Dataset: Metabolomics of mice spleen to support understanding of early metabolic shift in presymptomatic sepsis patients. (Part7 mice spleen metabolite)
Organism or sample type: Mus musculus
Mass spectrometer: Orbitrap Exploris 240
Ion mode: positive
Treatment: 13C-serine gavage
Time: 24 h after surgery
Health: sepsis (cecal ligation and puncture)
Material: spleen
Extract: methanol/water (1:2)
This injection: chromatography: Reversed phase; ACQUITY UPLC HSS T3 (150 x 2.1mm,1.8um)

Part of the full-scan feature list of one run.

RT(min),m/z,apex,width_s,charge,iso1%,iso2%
8.16,277.180,8.9e5,3,-,-,-
8.16,310.235,7.2e5,4,-,-,-
8.16,294.206,3.8e5,3,-,-,-
8.16,149.060,3.4e5,3,-,-,-
8.17,172.170,2.0e6,3,-,-,-
8.17,387.193,3.4e5,3,-,-,-
8.21,251.070,3.3e6,3,1,18,-
8.21,347.125,1.4e6,4,1,21,-
8.21,311.128,6.1e5,3,-,-,-
8.21,356.186,3.7e5,5,-,-,-
8.21,223.075,3.5e5,3,-,-,-
8.23,230.248,4.6e5,4,-,-,-
8.23,129.127,3.2e5,3,-,-,-
8.23,237.079,2.9e5,5,-,-,-
8.24,177.055,7.8e5,3,-,-,-
8.24,645.902,7.2e5,3,-,-,-
8.24,667.916,4.9e5,3,-,-,-
8.24,251.128,4.7e5,3,-,-,-
8.24,689.427,4.0e5,4,-,-,-
8.25,579.863,1.1e6,3,-,-,-
8.25,239.162,9.7e5,5,-,-,-
8.25,111.117,8.7e5,5,-,-,-
8.25,304.300,8.0e5,3,-,-,-
8.25,263.082,6.4e5,4,-,-,-
8.27,557.348,1.7e6,3,1,19,-
8.27,513.322,1.7e6,3,2,52,-
8.27,229.143,6.1e5,3,-,-,-
8.27,536.338,4.0e5,3,-,-,-
8.28,315.093,1.8e6,3,1,23,-
8.28,337.075,1.6e6,3,1,20,-
8.28,491.309,1.5e6,3,2,51,-
8.28,224.062,1.2e6,3,-,-,-
8.28,469.296,1.2e6,3,2,49,-
8.28,332.120,1.2e6,3,1,22,-
8.28,299.062,1.0e6,3,-,-,-
8.28,225.060,9.5e5,3,-,-,-
8.28,298.082,9.3e5,3,-,-,-
8.28,288.253,8.9e5,3,-,-,-
8.28,447.283,7.9e5,3,2,47,-
8.28,299.078,5.5e5,3,-,-,-
